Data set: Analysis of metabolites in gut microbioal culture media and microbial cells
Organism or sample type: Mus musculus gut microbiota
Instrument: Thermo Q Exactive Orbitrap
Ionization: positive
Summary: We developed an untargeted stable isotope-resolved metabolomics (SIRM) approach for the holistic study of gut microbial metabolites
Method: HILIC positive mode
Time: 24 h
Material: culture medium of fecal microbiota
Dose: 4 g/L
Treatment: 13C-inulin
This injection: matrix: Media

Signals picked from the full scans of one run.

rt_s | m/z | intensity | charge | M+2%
966 | 112.0872 | 1.3e6 | 1 | -
966 | 229.1180 | 8.2e5 | 1 | -
969 | 86.0970 | 1.0e6 | 1 | -
974 | 125.0710 | 2.9e6 | - | -
974 | 102.1281 | 2.2e6 | - | -
974 | 134.0859 | 1.4e6 | - | -
975 | 100.0761 | 5.9e6 | - | -
975 | 84.0814 | 2.6e6 | - | -
975 | 195.0875 | 8.2e5 | - | -
976 | 531.3140 | 1.6e6 | 1 | -
976 | 249.1342 | 1.1e6 | 1 | -
976 | 85.0766 | 9.7e5 | - | -
976 | 267.1578 | 9.0e5 | - | -
978 | 288.1425 | 1.6e6 | 1 | -
979 | 128.0706 | 2.0e6 | 1 | -
979 | 132.1131 | 9.4e5 | - | -
979 | 169.0941 | 7.9e5 | - | -
984 | 84.0814 | 3.3e6 | 1 | 1
985 | 89.1078 | 5.3e6 | - | -
985 | 138.0913 | 2.4e6 | - | -
985 | 85.0766 | 1.1e6 | - | -
988 | 127.0688 | 8.4e5 | - | -
989 | 84.0814 | 1.7e6 | - | -
991 | 100.0761 | 6.3e6 | - | -
992 | 123.0554 | 7.0e6 | 1 | -
992 | 229.1484 | 3.2e6 | - | -
992 | 146.1287 | 1.1e6 | 1 | -
992 | 118.1228 | 8.2e5 | - | -
994 | 255.0972 | 3.9e6 | 1 | 22
994 | 260.1139 | 3.4e6 | - | -
994 | 259.1106 | 2.2e6 | - | -
994 | 113.1076 | 1.2e6 | - | -
994 | 258.1073 | 1.1e6 | - | -
994 | 136.1265 | 7.9e5 | - | -
999 | 126.0654 | 8.0e5 | - | -
1001 | 115.0868 | 2.1e6 | - | -
1002 | 137.1299 | 8.3e6 | - | -
1002 | 128.0722 | 6.3e6 | - | -
1002 | 100.0761 | 5.2e6 | - | -
1002 | 263.1240 | 1.7e6 | - | -
1002 | 129.0755 | 1.6e6 | - | -
1002 | 136.1265 | 1.2e6 | - | -
1002 | 113.1076 | 1.2e6 | 1 | -
1004 | 265.1307 | 6.9e6 | 1 | -
1004 | 264.1273 | 3.5e6 | - | -
1004 | 262.1207 | 1.0e6 | - | -
1004 | 126.0655 | 9.9e5 | - | -
1006 | 115.0869 | 2.4e6 | - | -
1006 | 86.0970 | 8.1e5 | - | -
1008 | 129.0756 | 1.5e6 | - | -
1008 | 127.0688 | 1.5e6 | - | -
1011 | 115.0869 | 2.1e6 | - | -
1012 | 138.0913 | 2.2e6 | - | -
1015 | 130.0499 | 9.8e5 | - | -
1017 | 86.0970 | 8.4e5 | - | -
1018 | 100.0761 | 5.3e6 | - | -
1018 | 319.1495 | 1.8e6 | 1 | -
1018 | 181.1389 | 1.4e6 | - | -
1018 | 178.1289 | 1.1e6 | - | -
1019 | 130.0975 | 1.4e6 | 1 | 8
1019 | 127.0979 | 1.2e6 | 1 | 6
1019 | 180.1356 | 9.7e5 | - | -
1021 | 138.0913 | 2.2e6 | - | -
1021 | 113.1076 | 1.3e6 | - | -
1028 | 138.0913 | 2.4e6 | - | -
1029 | 100.0761 | 5.4e6 | - | -
1029 | 123.0554 | 2.0e6 | - | -
1031 | 89.1079 | 6.0e6 | - | -
1038 | 89.1078 | 6.3e6 | - | -
1038 | 138.0913 | 2.4e6 | - | -
1038 | 113.1076 | 1.3e6 | - | -
1044 | 130.0499 | 8.6e5 | - | -
1045 | 86.0970 | 8.4e5 | - | -
1048 | 189.1345 | 2.0e6 | 1 | -
1050 | 100.0760 | 4.1e6 | - | -
1055 | 89.1079 | 6.5e6 | - | -
1055 | 100.0761 | 5.5e6 | - | -
1055 | 138.0913 | 2.4e6 | - | -
1055 | 294.1667 | 1.3e6 | 1 | -
1055 | 113.1076 | 1.1e6 | - | -
1055 | 86.0970 | 8.7e5 | - | -
1055 | 200.1140 | 8.5e5 | - | -
1057 | 147.5872 | 5.8e6 | - | -
1057 | 200.6186 | 9.4e5 | 2 | -
1060 | 113.1076 | 1.0e6 | - | -
1068 | 100.0761 | 5.6e6 | - | -
1070 | 86.0970 | 8.1e5 | - | -
1075 | 113.1075 | 1.0e6 | - | -
1084 | 100.0761 | 5.0e6 | - | -
1085 | 138.0913 | 2.4e6 | - | -
1085 | 113.1076 | 1.0e6 | - | -
1098 | 158.0270 | 1.3e6 | - | -
1098 | 130.0499 | 9.3e5 | - | -
1100 | 86.0970 | 9.3e5 | - | -
1110 | 100.0761 | 4.9e6 | - | -
1111 | 102.1281 | 1.9e6 | - | -
1116 | 138.0913 | 2.3e6 | - | -
1117 | 118.1228 | 8.8e5 | - | -
1121 | 89.1079 | 6.7e6 | - | -
1121 | 113.1076 | 1.2e6 | - | -
1127 | 145.1083 | 1.9e6 | 1 | -
1130 | 100.0761 | 5.7e6 | - | -
1139 | 294.1667 | 1.8e6 | 1 | -
1142 | 147.5872 | 2.9e6 | - | -
1142 | 138.0913 | 2.4e6 | - | -
1142 | 102.1281 | 1.7e6 | - | -
1143 | 100.0761 | 5.0e6 | - | -
1144 | 118.1228 | 9.2e5 | - | -
1146 | 89.1079 | 5.9e6 | - | -
1146 | 135.1016 | 7.6e5 | - | -
1149 | 89.1078 | 5.9e6 | - | -
1149 | 100.0761 | 5.1e6 | - | -
1149 | 145.1083 | 3.2e6 | - | -
1149 | 138.0913 | 2.5e6 | - | -
1159 | 138.0913 | 2.3e6 | - | -
1159 | 113.1076 | 1.2e6 | - | -
1160 | 89.1078 | 6.1e6 | - | -
1166 | 138.0913 | 2.3e6 | - | -
1169 | 102.1281 | 1.6e6 | - | -
1169 | 113.1076 | 1.2e6 | - | -
1170 | 100.0761 | 4.9e6 | - | -
1174 | 130.0499 | 7.9e5 | - | -
1177 | 89.1079 | 5.9e6 | - | -
1179 | 102.1281 | 1.6e6 | - | -
1184 | 130.0499 | 8.5e5 | - | -
1187 | 118.1228 | 8.4e5 | - | -
1189 | 100.0761 | 4.7e6 | - | -
1189 | 113.1076 | 1.0e6 | - | -
1196 | 89.1078 | 5.0e6 | - | -
1197 | 138.0913 | 2.0e6 | - | -
1206 | 113.1076 | 1.3e6 | - | -
1210 | 135.1015 | 7.9e5 | - | -
1213 | 141.0658 | 2.5e6 | - | -
1213 | 166.0862 | 2.2e6 | 1 | -
1213 | 133.1246 | 2.0e6 | 1 | -
1213 | 150.0583 | 1.9e6 | - | -
1213 | 86.0970 | 1.6e6 | - | -
1213 | 116.0709 | 1.5e6 | 1 | -
1213 | 235.1187 | 1.2e6 | - | -
1213 | 261.1231 | 1.2e6 | 1 | -
1213 | 241.0307 | 1.1e6 | - | -
1213 | 123.0554 | 1.0e6 | - | -
1215 | 139.1229 | 1.2e6 | - | -
1216 | 100.0761 | 5.0e6 | - | -
1216 | 102.1281 | 1.8e6 | - | -
1218 | 138.0913 | 2.3e6 | - | -
1219 | 89.1078 | 5.7e6 | - | -
1222 | 130.0499 | 8.5e5 | - | -
1224 | 118.1228 | 9.5e5 | - | -
1226 | 113.1076 | 1.4e6 | - | -
1227 | 102.1281 | 1.9e6 | - | -
1228 | 89.1079 | 5.8e6 | - | -
1228 | 135.1015 | 8.3e5 | - | -
1230 | 138.0913 | 2.3e6 | - | -
1232 | 100.0761 | 4.5e6 | - | -
1234 | 102.1281 | 1.9e6 | - | -
1234 | 139.1229 | 1.4e6 | - | -
1250 | 89.1079 | 4.7e6 | - | -
